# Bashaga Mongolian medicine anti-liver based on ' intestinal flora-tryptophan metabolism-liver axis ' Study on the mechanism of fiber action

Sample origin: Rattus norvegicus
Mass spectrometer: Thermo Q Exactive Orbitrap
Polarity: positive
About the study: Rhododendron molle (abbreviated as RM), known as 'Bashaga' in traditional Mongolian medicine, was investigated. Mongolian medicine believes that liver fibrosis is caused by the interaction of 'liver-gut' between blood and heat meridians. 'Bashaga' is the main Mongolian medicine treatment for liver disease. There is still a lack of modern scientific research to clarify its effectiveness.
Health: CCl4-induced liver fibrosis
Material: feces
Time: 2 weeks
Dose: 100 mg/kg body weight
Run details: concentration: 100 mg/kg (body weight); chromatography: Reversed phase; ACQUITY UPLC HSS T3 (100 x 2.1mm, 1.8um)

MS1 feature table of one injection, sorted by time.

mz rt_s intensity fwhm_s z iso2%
443.3155 281 1.8e6 24 1 -
257.2262 281 1.8e6 11 - -
318.3001 281 1.6e6 9 - -
503.3366 281 1.2e6 17 1 -
230.2478 281 1.1e6 9 - -
486.3280 281 8.9e5 13 - -
329.2109 281 7.9e5 13 - -
365.2320 281 6.4e5 13 - -
211.0965 281 4.8e5 13 - -
665.3348 281 2.7e5 13 - -
102.5360 283 3.8e5 78 - -
123.0406 283 3.7e5 218 - -
427.2668 283 3.4e5 11 - -
250.1120 286 2.4e6 9 - -
177.0547 286 1.8e6 9 - -
459.3469 286 1.5e6 24 1 -
411.3258 286 8.1e5 19 - -
461.2990 286 7.3e5 9 - -
403.2841 286 6.4e5 24 - -
505.3150 286 5.5e5 24 - -
442.2799 286 4.5e5 19 - -
462.3043 286 4.3e5 11 - -
374.3044 286 3.7e5 9 - -
305.1750 286 2.4e5 35 - -
441.3362 288 2.4e6 17 1 -
411.3578 288 1.4e6 9 - -
151.0754 288 1.1e6 9 - -
355.2948 288 1.1e6 15 1 -
253.2161 288 1.0e6 9 - -
494.3474 288 8.2e5 9 - -
298.2740 288 8.2e5 9 - -
461.3259 288 8.0e5 91 - -
247.1329 288 7.9e5 9 - -
280.2633 288 7.7e5 9 - -
373.3054 288 6.2e5 13 - -
243.1379 288 4.1e5 13 - -
265.1435 288 3.8e5 11 - -
412.2693 288 3.3e5 13 - -
478.3380 288 2.6e5 9 - -
546.3650 288 2.4e5 11 - -
199.9754 288 2.2e5 46 - -
140.9513 288 2.2e5 37 - -
167.1431 290 2.3e6 9 - -
487.3417 290 2.2e6 11 - -
185.1537 290 2.0e6 7 - -
149.1326 290 1.5e6 11 - -
421.3066 290 8.8e5 13 1 -
371.1056 290 6.4e5 9 - -
590.3892 290 3.5e5 26 - -
405.3149 290 3.1e5 11 - -
412.2923 290 2.2e5 11 - -
397.2737 290 2.0e5 31 - -
451.3203 292 1.7e6 11 1 -
358.1681 292 1.7e6 9 - -
255.2106 292 1.6e6 9 - -
114.0917 292 1.5e6 74 - -
258.2427 292 1.4e6 13 - -
464.3199 292 1.3e6 11 - -
673.2894 292 1.3e6 11 1 -
315.2529 292 1.2e6 13 - -
317.2474 292 1.1e6 9 - -
227.1641 292 1.1e6 9 - -
303.1702 292 1.0e6 9 - -
311.2366 292 9.9e5 9 - -
530.3896 292 8.3e5 13 - -
333.2633 292 8.0e5 13 - -
193.1223 292 7.7e5 11 - -
349.3212 292 6.2e5 9 - -
377.2312 292 4.9e5 24 - -
359.2579 292 4.3e5 11 - -
415.2842 292 4.1e5 41 - -
325.2735 292 4.1e5 9 - -
505.3524 292 3.9e5 48 - -
383.2765 292 3.7e5 13 - -
136.0216 292 3.6e5 22 - -
213.1485 292 3.2e5 9 - -
341.1403 292 3.1e5 13 - -
272.2583 292 2.7e5 9 - -
195.1017 292 2.7e5 32 - -
634.4153 292 2.7e5 26 - -
380.2992 292 2.1e5 17 - -
361.2846 294 1.3e6 13 - -
110.5221 294 7.4e5 35 - -
425.2742 294 7.1e5 11 - -
815.2872 294 5.3e5 11 - -
419.3307 294 4.9e5 9 - -
447.2567 294 4.7e5 11 - -
491.3732 294 4.6e5 11 - -
261.2212 294 3.3e5 17 - -
323.1836 294 3.3e5 22 - -
504.3133 294 2.5e5 13 - -
289.2524 294 2.2e5 9 - -
437.3413 296 2.1e6 13 1 -
285.6643 296 2.0e6 11 2 -
480.3144 296 1.9e6 11 1 -
473.3625 296 1.9e6 11 1 -
337.2524 296 1.8e6 11 1 -
343.2630 296 1.1e6 9 - -
431.2775 296 1.1e6 11 - -
293.6504 296 1.1e6 9 - -
487.3047 296 1.0e6 11 1 -
550.2454 296 6.7e5 9 - -
313.2158 296 6.7e5 11 - -
273.1372 296 5.9e5 11 - -
265.1510 296 4.8e5 11 - -
197.0810 296 4.5e5 9 - -
481.1132 296 3.2e5 9 - -
306.1905 296 2.6e5 54 - -
441.2619 296 2.3e5 20 - -
447.3467 296 1.9e5 35 - -
473.3261 299 2.4e6 11 1 -
284.6452 299 1.1e6 9 2 -
285.6454 299 5.6e5 9 - -
264.1319 299 5.5e5 9 - -
357.1696 299 5.1e5 11 - -
271.1151 299 4.4e5 9 - -
465.3306 299 4.3e5 9 - -
203.1066 299 3.9e5 17 - -
200.2470 299 3.0e5 52 - -
383.3268 301 8.6e5 15 - -
468.3149 301 8.0e5 11 - -
432.3201 301 5.6e5 13 - -
426.3214 301 4.9e5 9 - -
177.0911 301 3.9e5 15 - -
314.3052 301 3.7e5 11 - -
591.2196 301 2.8e5 13 - -
630.3327 301 2.7e5 11 - -
339.2167 301 2.3e5 9 - -
718.4210 301 1.9e5 15 - -
288.2896 303 8.8e5 17 - -
460.3271 303 3.6e5 13 - -
413.2690 303 2.6e5 24 - -
293.2474 303 2.3e5 11 - -
333.2423 305 1.7e6 11 1 -
378.3114 305 1.5e6 9 - -
389.1957 305 1.5e6 9 - -
385.3425 305 8.0e5 11 - -
363.2529 305 7.7e5 11 - -
251.2005 305 7.1e5 9 - -
722.3716 305 4.9e5 9 1 -
163.0390 305 4.5e5 9 - -
399.2896 305 3.3e5 17 - -
407.2059 305 2.9e5 9 - -
433.2951 305 2.5e5 13 - -
456.2804 307 8.9e5 13 - -
269.2110 307 6.0e5 9 - -
544.3687 307 5.7e5 15 1 -
339.2318 307 4.9e5 9 - -
427.2456 307 3.0e5 28 - -
235.1329 307 2.4e5 20 - -
480.3528 310 7.2e5 11 1 -
251.1642 310 7.1e5 11 - -
293.1859 310 6.9e5 11 - -
422.2437 310 6.6e5 9 - -
444.2257 310 5.9e5 9 - -
299.2369 310 3.9e5 26 - -
200.2296 310 3.4e5 24 - -
323.2578 310 3.0e5 56 - -
130.0653 310 3.0e5 9 - -
500.3222 310 2.9e5 28 - -
461.2356 310 2.9e5 9 - -
439.2542 310 2.9e5 9 - -
297.2213 310 2.1e5 20 - -
133.0649 310 2.0e5 24 - -
438.3079 310 2.0e5 22 - -
487.3418 312 2.2e6 15 1 -
405.2635 312 2.1e6 13 1 -
165.0911 312 1.2e6 11 - -
316.2846 312 1.1e6 13 - -
490.3611 312 4.9e5 28 - -
354.1909 312 3.5e5 9 - -
319.1901 312 3.5e5 15 - -
831.3185 312 2.9e5 9 - -
113.0170 312 2.9e5 50 - -
410.3265 312 2.0e5 13 - -
413.3736 314 2.5e6 11 1 -
457.3671 314 1.4e6 11 1 -
464.3199 314 1.2e6 11 1 -
261.1485 314 7.8e5 11 - -
382.3313 314 4.2e5 13 - -
475.3788 314 4.1e5 11 - -
445.2561 314 4.1e5 13 - -
444.2593 314 3.5e5 15 - -
378.2309 314 2.6e5 11 - -
614.3741 314 2.3e5 17 - -
139.1118 314 1.9e5 33 - -
419.1699 316 9.3e5 9 - -
405.3111 316 9.0e5 11 - -
441.1520 316 7.1e5 9 - -
382.2220 316 5.0e5 15 - -
421.3463 316 4.7e5 26 1 -
256.2997 318 1.7e6 9 - -
313.2371 318 1.2e6 15 1 -
593.3326 318 7.1e5 11 - -
393.3148 318 4.9e5 26 - -
476.3455 318 4.3e5 11 - -
879.3400 318 3.1e5 9 - -
225.1484 318 2.4e5 17 - -
228.1958 320 1.9e6 11 - -
363.3003 320 1.2e6 11 1 -
